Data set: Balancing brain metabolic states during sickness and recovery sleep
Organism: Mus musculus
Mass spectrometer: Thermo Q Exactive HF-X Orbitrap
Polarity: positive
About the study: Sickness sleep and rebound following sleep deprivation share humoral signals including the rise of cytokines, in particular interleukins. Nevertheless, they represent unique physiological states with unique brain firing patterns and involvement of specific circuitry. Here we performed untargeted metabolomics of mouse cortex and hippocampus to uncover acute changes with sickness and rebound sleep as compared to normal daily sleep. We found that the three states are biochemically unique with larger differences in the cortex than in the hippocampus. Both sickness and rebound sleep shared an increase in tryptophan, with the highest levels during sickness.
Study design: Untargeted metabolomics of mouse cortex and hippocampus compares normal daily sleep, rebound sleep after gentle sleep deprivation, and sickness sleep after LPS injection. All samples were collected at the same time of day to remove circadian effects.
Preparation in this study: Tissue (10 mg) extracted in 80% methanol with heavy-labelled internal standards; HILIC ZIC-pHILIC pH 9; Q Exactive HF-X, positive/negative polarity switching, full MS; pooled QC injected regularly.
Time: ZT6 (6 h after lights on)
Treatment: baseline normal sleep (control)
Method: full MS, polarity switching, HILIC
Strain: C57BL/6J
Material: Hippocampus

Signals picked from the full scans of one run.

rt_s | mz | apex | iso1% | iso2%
290 | 109.0760 | 3.8e5 | - | -
290 | 136.0870 | 3.7e5 | - | -
290 | 163.0978 | 3.1e5 | - | -
290 | 139.0977 | 2.8e5 | - | -
291 | 113.0345 | 5.2e6 | 4 | -
291 | 245.0766 | 1.6e6 | 10 | -
291 | 267.0583 | 4.6e5 | - | -
291 | 205.0990 | 3.8e5 | - | -
292 | 85.0760 | 5.3e6 | - | -
292 | 103.0865 | 1.7e6 | - | -
292 | 101.0709 | 1.6e6 | - | -
292 | 110.0713 | 1.1e6 | - | -
292 | 99.0552 | 8.6e5 | - | -
292 | 84.0556 | 7.9e5 | - | -
292 | 119.0814 | 7.3e5 | - | -
292 | 101.0345 | 3.8e5 | - | -
292 | 115.0502 | 3.1e5 | - | -
292 | 190.0821 | 2.8e5 | - | -
292 | 115.0866 | 2.6e5 | - | -
293 | 229.1545 | 5.0e5 | - | -
293 | 121.0689 | 2.7e5 | - | -
294 | 176.1134 | 4.5e6 | - | -
294 | 102.0662 | 4.4e6 | - | -
294 | 166.0862 | 4.0e6 | - | -
294 | 121.0737 | 1.0e6 | - | -
294 | 130.0862 | 9.7e5 | - | -
301 | 330.0592 | 7.4e5 | 14 | -
302 | 122.0689 | 9.8e5 | - | -
302 | 137.0494 | 4.3e5 | - | -
303 | 137.0427 | 6.6e5 | - | -
303 | 137.0584 | 6.5e5 | - | -
304 | 121.0745 | 5.3e5 | - | -
304 | 305.1889 | 3.0e5 | - | -
306 | 135.1015 | 3.5e6 | - | -
306 | 240.1089 | 2.8e6 | 9 | -
306 | 273.0839 | 2.0e6 | 10 | -
306 | 159.0277 | 1.1e6 | - | -
306 | 295.0658 | 3.9e5 | - | -
307 | 175.0016 | 6.6e5 | - | -
308 | 111.0810 | 1.8e6 | - | -
308 | 197.0781 | 7.3e5 | - | -
309 | 302.1244 | 4.0e6 | 14 | -
309 | 194.0844 | 2.3e6 | - | -
309 | 137.0585 | 8.5e5 | - | -
310 | 98.0712 | 2.6e6 | - | -
310 | 112.0869 | 1.8e6 | - | -
310 | 85.0760 | 1.4e6 | - | -
310 | 110.0713 | 1.1e6 | - | -
310 | 97.0760 | 8.8e5 | - | -
310 | 122.0712 | 7.9e5 | - | -
310 | 151.0968 | 7.8e5 | - | -
310 | 137.0489 | 7.2e5 | - | -
310 | 140.0817 | 6.8e5 | - | -
310 | 113.0709 | 5.6e5 | - | -
310 | 136.0870 | 5.2e5 | - | -
310 | 176.1086 | 5.0e5 | - | -
310 | 137.0498 | 4.7e5 | - | -
310 | 103.0866 | 4.4e5 | - | -
310 | 131.0491 | 4.4e5 | - | -
310 | 139.0978 | 4.0e5 | - | -
310 | 109.0760 | 3.3e5 | - | -
310 | 128.1184 | 2.8e5 | - | -
310 | 138.0660 | 2.6e5 | - | -
311 | 114.0726 | 5.9e5 | - | -
311 | 144.0808 | 3.5e5 | - | -
311 | 119.0702 | 2.9e5 | - | -
312 | 138.0428 | 1.6e6 | - | -
312 | 176.0941 | 5.8e5 | - | -
312 | 176.1170 | 5.1e5 | 18 | 60
312 | 311.1482 | 4.1e5 | - | -
312 | 198.0872 | 3.9e5 | - | -
312 | 136.1049 | 2.6e5 | - | -
314 | 111.0810 | 3.3e6 | - | -
314 | 128.1013 | 2.4e6 | - | -
314 | 158.0899 | 5.6e5 | - | -
314 | 176.1333 | 5.0e5 | - | -
314 | 107.0491 | 4.4e5 | - | -
314 | 126.0774 | 2.7e5 | - | -
315 | 125.0710 | 4.2e6 | - | -
315 | 103.0542 | 1.9e6 | 12 | -
315 | 137.0332 | 8.7e5 | - | -
315 | 152.1076 | 4.5e5 | - | -
315 | 331.0019 | 2.6e5 | - | -
316 | 140.0793 | 7.1e5 | - | -
316 | 119.0702 | 3.9e5 | - | -
316 | 166.0907 | 3.7e5 | - | -
316 | 714.4677 | 3.0e5 | - | -
317 | 135.1016 | 3.5e6 | - | -
317 | 86.0600 | 1.1e6 | - | -
317 | 118.0651 | 5.8e5 | - | -
317 | 127.0753 | 4.5e5 | - | -
317 | 161.0960 | 3.1e5 | - | -
317 | 383.2170 | 2.9e5 | - | -
318 | 189.0869 | 3.8e6 | - | -
318 | 212.0889 | 4.0e5 | - | -
319 | 516.4252 | 1.7e6 | - | -
319 | 176.0954 | 4.8e5 | - | -
319 | 212.0712 | 3.4e5 | - | -
319 | 356.2870 | 2.7e5 | - | -
320 | 239.1388 | 4.4e6 | - | -
